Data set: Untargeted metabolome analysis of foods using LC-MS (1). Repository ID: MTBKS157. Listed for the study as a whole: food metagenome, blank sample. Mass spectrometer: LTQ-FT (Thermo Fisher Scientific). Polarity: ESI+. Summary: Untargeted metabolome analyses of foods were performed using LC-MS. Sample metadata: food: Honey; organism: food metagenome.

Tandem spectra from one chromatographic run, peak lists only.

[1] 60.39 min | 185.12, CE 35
strong (>30%): 166.991
medium (5-30%): 138.916 149.079
weak (<5%): 114.949 143.920 157.034 170.068

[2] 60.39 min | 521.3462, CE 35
strong (>30%): 433.316 487.331
medium (5-30%): 265.238 325.266 342.920 401.319 413.243 459.113 477.388 478.457 479.282 481.338 505.309
weak (<5%): 297.081 307.007 461.362 497.790

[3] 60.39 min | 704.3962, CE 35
strong (>30%): 668.389 686.456
weak (<5%): 615.307 642.405 669.471 676.414

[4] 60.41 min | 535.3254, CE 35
strong (>30%): 489.290 499.140 516.983
medium (5-30%): 378.713 410.481 446.177 455.677 464.389 475.495 481.211 491.004 496.505 501.664 517.748 518.507
weak (<5%): 265.222 303.142 500.000

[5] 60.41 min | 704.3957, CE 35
strong (>30%): 668.586 686.308
medium (5-30%): 573.212 674.530 695.699
weak (<5%): 356.071 430.827 490.082 558.426 591.602 602.603 609.412 646.598 669.526

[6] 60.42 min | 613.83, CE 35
strong (>30%): 247.266 497.088 529.232 581.605 595.285
medium (5-30%): 277.086 388.471 408.947 429.508 437.902 453.071 455.494 456.352 461.413 528.140 551.388 578.670 592.783

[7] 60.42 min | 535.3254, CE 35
strong (>30%): 308.233 371.439 373.797 386.459 472.216 475.982 492.032 498.927 500.229 508.443 518.498 519.594 527.702
medium (5-30%): 455.405 466.331 494.900 513.936 517.178

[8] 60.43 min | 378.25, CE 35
strong (>30%): 342.995 360.288
medium (5-30%): 112.851 170.905 179.035 236.204 245.244 267.216 272.994 286.159 288.138 310.990 328.754 333.124 342.189 361.226 368.983 369.775

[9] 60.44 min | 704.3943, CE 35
strong (>30%): 668.376 686.366
medium (5-30%): 676.760
weak (<5%): 572.971 591.076 615.097 658.119 659.455

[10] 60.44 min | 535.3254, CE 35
strong (>30%): 406.709 492.536 503.015 518.405 527.899
medium (5-30%): 289.986 321.301 408.237 421.475 436.422 471.870 475.307 476.238 483.307 495.212 499.905

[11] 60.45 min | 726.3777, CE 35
strong (>30%): 682.424 698.517 708.475
medium (5-30%): 620.455 638.435 654.547 664.480 683.519 709.507
weak (<5%): 541.533 611.329 665.391 699.548

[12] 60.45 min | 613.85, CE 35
strong (>30%): 355.120 420.874 433.116 467.304 516.400 523.350 541.159 552.203 553.379 557.563 595.567 597.556 598.272
medium (5-30%): 223.211 411.311 481.722 487.388 533.466

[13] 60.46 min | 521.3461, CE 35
strong (>30%): 485.429 487.175 505.289
medium (5-30%): 190.093 305.927 345.261 371.841 409.150 433.379 437.773 463.273 464.933 493.334 495.540 506.512 513.938
weak (<5%): 361.377

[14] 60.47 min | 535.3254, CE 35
strong (>30%): 364.904 370.142 465.067 500.016 518.129 521.511
medium (5-30%): 223.128 317.359 355.928 463.190 500.694 507.542 509.888 517.153

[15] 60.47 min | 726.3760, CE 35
strong (>30%): 682.571 708.543
medium (5-30%): 553.333 620.598 638.488 654.524 664.485 665.523 683.619 698.513 699.485
weak (<5%): 564.209 597.557 607.419 613.582 652.626 655.483 709.573

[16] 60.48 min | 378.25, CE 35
strong (>30%): 198.074 288.135 289.183 343.044 360.237 361.172 369.035
medium (5-30%): 197.034 199.221 237.165 286.109 310.679 317.130 329.277 337.049 342.257 357.049 370.119

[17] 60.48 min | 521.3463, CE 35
strong (>30%): 493.284 505.381
medium (5-30%): 335.281 371.751 397.395 402.873 431.131 433.232 463.717 477.285 487.132 491.255 514.430

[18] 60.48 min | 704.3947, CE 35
strong (>30%): 669.427 686.465 687.464
medium (5-30%): 532.348 614.520 643.414 668.447 676.569
weak (<5%): 400.892 515.527 533.067 568.229 659.110 660.189

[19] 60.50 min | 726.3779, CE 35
strong (>30%): 682.575 698.475 708.468
medium (5-30%): 620.523 638.529 654.584 664.466 683.606 690.645 699.429 709.496
weak (<5%): 487.353 607.649 613.297 621.716 639.425 680.503 681.218

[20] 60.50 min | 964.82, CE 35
strong (>30%): 783.807 799.497

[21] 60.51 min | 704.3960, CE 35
strong (>30%): 669.441 686.573 687.448
medium (5-30%): 331.713 515.344 614.614 652.130 668.655
weak (<5%): 400.912 540.777 571.245 592.541 597.610 604.587 676.570 677.674 688.324 691.285

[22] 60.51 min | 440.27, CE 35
strong (>30%): 422.268
medium (5-30%): 182.848 252.227 260.274 295.217 299.243 349.964 352.403 353.802 360.182 363.662 379.061 386.415 395.139 404.725 411.280 423.081 431.319

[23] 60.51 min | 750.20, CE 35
strong (>30%): 653.669 700.517

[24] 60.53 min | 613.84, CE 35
strong (>30%): 595.450 596.477
medium (5-30%): 361.672 411.388 433.080 437.130 464.543 467.410 495.337 506.991 509.672 515.414 523.344 526.518 541.196 554.639 564.844 576.980

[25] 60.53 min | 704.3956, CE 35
strong (>30%): 669.390 687.330
medium (5-30%): 668.349 677.407 686.323
weak (<5%): 438.254 574.336 585.710 602.856 616.321 660.415 692.914

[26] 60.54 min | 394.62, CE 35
strong (>30%): 341.120 362.822 376.260 377.338
medium (5-30%): 140.973 150.858 227.060 282.196 295.268 301.276 307.041 323.151 325.144 345.162 349.163 358.180 366.274 386.386

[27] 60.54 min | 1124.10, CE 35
strong (>30%): 680.727 1030.714 1074.609 1081.277 1087.478
medium (5-30%): 543.061 659.347 668.218 900.695 991.052 1061.617 1094.305 1105.185

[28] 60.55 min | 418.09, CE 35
strong (>30%): 298.098 328.049 400.019
medium (5-30%): 351.381 369.449 370.202
weak (<5%): 290.759 350.293 355.190 357.232 381.341 382.074 386.420 387.234

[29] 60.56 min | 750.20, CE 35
strong (>30%): 659.361 705.262 713.888 714.796 736.573
medium (5-30%): 323.098 383.055 476.380 549.528 570.462 588.194 660.386 685.642 702.087 704.116 729.585 733.904 748.194

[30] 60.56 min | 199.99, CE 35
strong (>30%): 158.914 191.045
medium (5-30%): 154.969 170.066 182.012
weak (<5%): 151.995 171.965 173.026

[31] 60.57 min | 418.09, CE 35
strong (>30%): 328.048 399.985
medium (5-30%): 298.120 351.302 358.020 369.276 370.091 381.979 383.370
weak (<5%): 255.248 257.106 329.261 343.370 355.197 359.013 397.297 400.713 401.331

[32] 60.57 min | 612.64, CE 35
strong (>30%): 513.171 523.103 528.275 556.790 589.268 594.318 595.372
medium (5-30%): 382.309 423.475 443.264 448.256 478.391 480.162 553.387 577.471
weak (<5%): 330.170

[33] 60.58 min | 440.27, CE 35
strong (>30%): 422.343
medium (5-30%): 245.081 255.091 283.232 312.044 317.050 321.158 349.663 350.412 363.358 366.933 391.401 394.352 405.392 421.465 423.176
weak (<5%): 251.141 410.281

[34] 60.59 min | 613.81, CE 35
strong (>30%): 317.052 353.347 477.403 493.052 503.600 507.223 529.450 548.642 595.323
medium (5-30%): 283.231 420.477 433.323 494.579 522.927 528.448 555.288 578.364 608.028

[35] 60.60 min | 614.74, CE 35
strong (>30%): 526.928 569.270 570.282 596.342
medium (5-30%): 420.824 450.466 479.966 540.307 579.295

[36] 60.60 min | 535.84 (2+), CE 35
strong (>30%): 499.231 516.603
medium (5-30%): 343.530 373.525 377.292 424.006 436.395 445.385 453.094 471.097 481.569 489.064 491.383 503.016 517.254 518.353 537.386 745.525

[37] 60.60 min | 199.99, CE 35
strong (>30%): 158.941 190.997
medium (5-30%): 155.023 170.032 182.049

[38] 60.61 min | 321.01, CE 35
strong (>30%): 275.066 280.124 285.191 303.040
medium (5-30%): 155.939 220.972 237.115 243.272 245.204 252.075 257.243 261.186 273.241 277.070 297.988 301.941 305.972 312.945

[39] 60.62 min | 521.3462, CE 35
strong (>30%): 485.297 502.771 503.411
medium (5-30%): 206.139 335.132 359.274 459.079
weak (<5%): 319.198 383.257 427.359 463.384

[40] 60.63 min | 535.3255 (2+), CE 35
strong (>30%): 499.220 516.549
medium (5-30%): 278.026 404.186 409.364 416.189 453.274 461.274 471.257 474.282 478.418 489.114 491.496 492.181 517.403 518.256
weak (<5%): 239.963 303.192

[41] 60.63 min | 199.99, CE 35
strong (>30%): 158.832 191.040
medium (5-30%): 155.065 170.080 182.035
weak (<5%): 146.059 161.006 172.049

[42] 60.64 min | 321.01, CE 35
strong (>30%): 279.959 303.181 311.298
medium (5-30%): 156.190 201.010 208.938 222.135 230.831 247.105 257.110 259.212 261.204 277.146 285.229 286.103 288.341 299.017 312.064

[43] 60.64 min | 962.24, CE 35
strong (>30%): 851.373 948.615
medium (5-30%): 443.096 872.556

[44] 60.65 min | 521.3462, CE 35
strong (>30%): 485.267 503.100
medium (5-30%): 192.851 287.332 337.134 338.045 353.154 359.351 431.345 432.511 435.336 449.240 467.209 477.726 489.705 504.671
weak (<5%): 397.066 487.538

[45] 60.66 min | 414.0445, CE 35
strong (>30%): 324.012 395.231 396.127
medium (5-30%): 294.155 301.088 302.247 311.253 323.086 325.239 341.419
weak (<5%): 253.056 282.288 285.236 299.274 326.852 339.242 353.365 365.275

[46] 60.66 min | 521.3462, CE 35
strong (>30%): 486.092 495.373 504.267
medium (5-30%): 294.140 316.251 322.650 354.284 384.220 392.779 412.367 418.271 433.893 447.207 460.504 467.062 475.458 503.435 505.054

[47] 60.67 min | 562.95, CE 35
strong (>30%): 405.124 433.405 544.294
medium (5-30%): 475.246 505.612

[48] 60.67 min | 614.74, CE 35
strong (>30%): 435.110 443.093 578.996 597.344
medium (5-30%): 388.157 444.270 450.388 453.242 476.101 483.400 494.236 531.100 553.260 554.218 560.345 570.564 595.871 611.864

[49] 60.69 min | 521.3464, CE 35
strong (>30%): 485.300 503.534
medium (5-30%): 257.301 359.247 362.305 382.326 405.672 431.701 449.414 475.485

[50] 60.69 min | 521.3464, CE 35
strong (>30%): 266.076 486.420 504.329 513.229
medium (5-30%): 296.236 338.135 341.255 408.069 418.223 419.838 445.116 451.073 474.063 479.389 487.173 498.729 499.393 505.109

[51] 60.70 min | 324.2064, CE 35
strong (>30%): 268.128
weak (<5%): 306.274

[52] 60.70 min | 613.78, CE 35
strong (>30%): 363.236 408.951 411.203 419.351 498.991 529.190 569.540 572.449 574.996 595.227 596.279

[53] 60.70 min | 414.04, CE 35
strong (>30%): 324.034 395.279 396.179
medium (5-30%): 210.972 243.044 299.176 311.324 319.142 323.256 325.286 326.299 327.243 339.243 353.279 368.279 378.318 404.771 406.366

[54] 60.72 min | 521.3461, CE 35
strong (>30%): 403.459 447.470 464.475 478.753 486.419 500.808 504.318 513.118
medium (5-30%): 213.246 306.272 473.209 505.117

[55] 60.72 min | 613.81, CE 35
strong (>30%): 387.382 419.208 426.051 452.113 467.303 494.373 528.232 533.278 537.068 548.501 593.811 595.151
medium (5-30%): 379.076 437.431 469.524 568.116 569.855 577.449

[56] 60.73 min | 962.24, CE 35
strong (>30%): 917.350 944.467 946.307

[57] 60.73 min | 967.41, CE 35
strong (>30%): 721.207 784.948 867.499 965.853
medium (5-30%): 796.119

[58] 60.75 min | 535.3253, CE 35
strong (>30%): 517.083
medium (5-30%): 275.280 296.368 335.047 340.391 388.320 391.174 471.372 475.197 479.239 479.988 494.962 498.730 499.440 503.780 515.672 517.820 526.042

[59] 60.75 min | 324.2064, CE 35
strong (>30%): 268.203
weak (<5%): 212.148 306.123

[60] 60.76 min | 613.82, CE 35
strong (>30%): 411.362 433.451 595.604
medium (5-30%): 284.341 285.112 451.358 474.426 482.202 505.825 513.454 528.133 543.467 553.583 559.424 567.579 570.571 586.570 596.539

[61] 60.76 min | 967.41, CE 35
strong (>30%): 744.341 940.004

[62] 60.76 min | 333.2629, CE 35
strong (>30%): 297.102 315.077
medium (5-30%): 242.755 261.225 279.185 318.227 323.676
weak (<5%): 173.030 239.214 272.812 287.081 289.300 291.315 299.882 303.125 324.827

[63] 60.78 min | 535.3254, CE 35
strong (>30%): 499.399 517.122 518.222
medium (5-30%): 249.166 308.105 369.239 377.759 387.325 490.347

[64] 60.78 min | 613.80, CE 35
strong (>30%): 442.200 493.427 494.175 508.245 529.000 567.636 569.330 573.389 594.446 595.320 597.408
medium (5-30%): 438.387 449.035 469.439 478.778 507.513 551.467 595.944

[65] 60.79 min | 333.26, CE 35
strong (>30%): 297.223 315.219
medium (5-30%): 179.179 219.254 243.288 279.092 290.903 302.922 324.402
weak (<5%): 234.849 236.782 284.291 305.001

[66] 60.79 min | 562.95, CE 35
strong (>30%): 276.906 443.372 460.351 471.310 476.326 544.497

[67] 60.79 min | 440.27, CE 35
strong (>30%): 422.462
medium (5-30%): 135.138 149.063 175.140 243.079 349.843 361.266 369.438 376.195 377.449 380.240 387.206 393.681 395.905 397.404 403.964 420.163 423.414

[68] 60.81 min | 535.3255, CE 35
strong (>30%): 489.306 499.305 517.138
medium (5-30%): 288.852 320.388 339.760 444.866 453.178 471.414 481.274 508.339 516.191 517.950
weak (<5%): 324.863 401.278 402.114 409.427 532.764

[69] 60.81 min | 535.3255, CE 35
strong (>30%): 490.224 500.277 518.484
medium (5-30%): 331.007 342.069 356.275 373.009 438.121 472.152 498.976

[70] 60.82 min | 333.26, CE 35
strong (>30%): 297.191 315.068
medium (5-30%): 242.222 279.154
weak (<5%): 287.193 289.300 324.399

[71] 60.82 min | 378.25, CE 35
strong (>30%): 147.144 317.258 342.695 343.365 360.052 361.064
medium (5-30%): 108.974 151.104 197.117 211.080 238.199 318.301 326.111 335.023

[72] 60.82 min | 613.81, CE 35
strong (>30%): 321.269 351.962 398.891 433.164 441.298 532.697 539.391
medium (5-30%): 327.240 351.122 413.162 427.111 455.377 467.072 484.415 571.326 577.024 581.605 595.638

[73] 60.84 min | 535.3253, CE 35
strong (>30%): 408.887 472.214 500.325 517.352 518.231
medium (5-30%): 210.954 367.030 395.669 406.226 423.164 429.916 446.268 447.067 481.358 489.708 508.380 519.195 524.312

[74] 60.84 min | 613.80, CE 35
strong (>30%): 474.773 569.074 595.565
medium (5-30%): 471.830 482.187 500.323 542.983 549.578 553.545 567.315 582.479 584.330 585.816
weak (<5%): 309.162 370.196 546.670
